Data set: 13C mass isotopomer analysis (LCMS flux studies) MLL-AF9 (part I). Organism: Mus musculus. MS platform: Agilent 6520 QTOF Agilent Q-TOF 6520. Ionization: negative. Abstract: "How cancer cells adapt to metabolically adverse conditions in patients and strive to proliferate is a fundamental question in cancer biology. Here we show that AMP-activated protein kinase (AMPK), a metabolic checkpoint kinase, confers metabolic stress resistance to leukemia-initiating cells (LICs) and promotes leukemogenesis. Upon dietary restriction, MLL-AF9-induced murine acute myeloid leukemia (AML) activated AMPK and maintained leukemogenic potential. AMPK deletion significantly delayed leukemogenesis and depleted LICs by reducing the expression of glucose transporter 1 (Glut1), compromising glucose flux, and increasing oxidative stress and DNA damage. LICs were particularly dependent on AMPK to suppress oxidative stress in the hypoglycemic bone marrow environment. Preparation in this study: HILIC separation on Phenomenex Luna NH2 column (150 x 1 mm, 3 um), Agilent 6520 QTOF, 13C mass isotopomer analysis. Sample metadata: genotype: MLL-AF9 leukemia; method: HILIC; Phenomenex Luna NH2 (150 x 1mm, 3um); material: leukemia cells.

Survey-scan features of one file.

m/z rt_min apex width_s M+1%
368.998 18.61 2.5e3 10 -
808.120 18.61 2.3e3 9 27
593.863 18.61 1.6e3 11 -
503.955 18.61 1.5e3 11 -
519.932 18.63 5.7e3 9 -
208.534 18.63 2.4e3 10 -
501.266 18.63 2.2e3 45 -
260.511 18.63 2.2e3 12 -
255.234 18.63 2.1e3 12 30
531.280 18.63 1.4e3 11 -
573.953 18.64 1.9e3 12 -
172.523 18.64 1.5e3 8 -
156.989 18.64 1.3e3 42 -
522.031 18.66 3.1e3 10 22
484.043 18.66 2.5e3 5 27
378.949 18.69 5.2e3 11 -
376.944 18.69 3.1e3 9 16
388.128 18.69 2.4e3 11 -
134.046 18.71 3.1e3 13 -
516.969 18.71 1.4e3 11 -
601.897 18.73 4.8e3 12 21
603.916 18.73 2.6e3 12 -
639.861 18.73 1.9e3 7 30
168.912 18.73 1.7e3 16 -
515.945 18.73 1.6e3 9 -
408.010 18.74 3.4e3 12 -
563.931 18.74 2.7e3 12 40
148.863 18.74 2.6e3 17 -
479.970 18.74 2.0e3 12 -
174.950 18.74 1.9e3 15 -
158.924 18.76 4.9e3 14 -
655.830 18.76 3.7e3 14 25
192.957 18.76 3.4e3 15 -
524.957 18.76 3.1e3 9 17
509.998 18.76 2.0e3 11 -
174.988 18.76 1.8e3 17 -
547.947 18.76 1.8e3 15 -
562.914 18.76 1.7e3 9 -
731.762 18.76 1.3e3 13 -
554.928 18.76 1.3e3 10 -
729.762 18.76 1.2e3 15 -
565.929 18.78 4.8e3 15 25
504.942 18.78 2.1e3 16 -
691.798 18.78 1.6e3 12 33
535.953 18.78 1.2e3 9 -
402.993 18.79 5.3e3 14 17
260.916 18.79 2.5e3 10 -
556.887 18.79 1.8e3 9 -
173.956 18.79 1.5e3 9 -
632.808 18.79 1.3e3 12 -
558.873 18.81 3.1e3 14 -
463.971 18.81 2.7e3 11 -
657.828 18.81 2.3e3 13 -
194.954 18.81 1.3e3 16 -
652.045 18.83 4.6e3 9 23
594.845 18.83 2.9e3 13 -
659.305 18.83 2.6e3 11 60
542.903 18.83 1.7e3 14 -
596.845 18.83 1.6e3 15 24
288.066 18.84 1.2e3 17 -
689.998 18.86 1.9e3 11 -
233.922 18.86 1.2e3 44 -
501.264 18.93 2.1e3 34 -
444.238 18.94 1.9e3 63 -
474.227 18.96 1.2e3 15 -
360.144 18.96 1.2e3 13 -
502.250 18.96 1.2e3 41 -
271.156 18.98 1.7e3 34 -
470.255 18.99 4.3e3 261 -
317.097 18.99 1.7e3 27 -
382.548 18.99 1.7e3 19 -
288.064 18.99 1.4e3 7 -
304.063 18.99 1.2e3 9 -
330.080 19.01 2.0e3 75 -
327.028 19.01 1.4e3 32 -
766.103 19.03 3.5e3 22 31
347.088 19.03 1.9e3 62 -
499.278 19.03 1.4e3 80 -
338.993 19.04 1.7e3 8 -
358.154 19.06 1.7e3 23 -
527.281 19.06 1.5e3 10 -
390.515 19.06 1.3e3 9 -
431.177 19.06 1.3e3 50 -
401.196 19.06 1.2e3 124 -
422.108 19.08 1.2e3 56 -
515.282 19.09 2.8e3 238 -
248.045 19.09 1.3e3 41 -
233.923 19.09 1.2e3 14 -
388.130 19.11 2.9e3 247 -
372.134 19.11 1.5e3 32 -
819.997 19.13 3.3e3 9 30
331.105 19.13 3.0e3 55 -
458.220 19.14 1.5e3 37 -
173.958 19.14 1.4e3 25 -
274.051 19.16 2.8e3 148 -
344.032 19.18 1.6e3 170 -
664.323 19.18 1.3e3 145 -
112.895 19.19 2.5e3 80 -
531.285 19.19 1.5e3 54 -
195.810 19.19 1.5e3 144 -
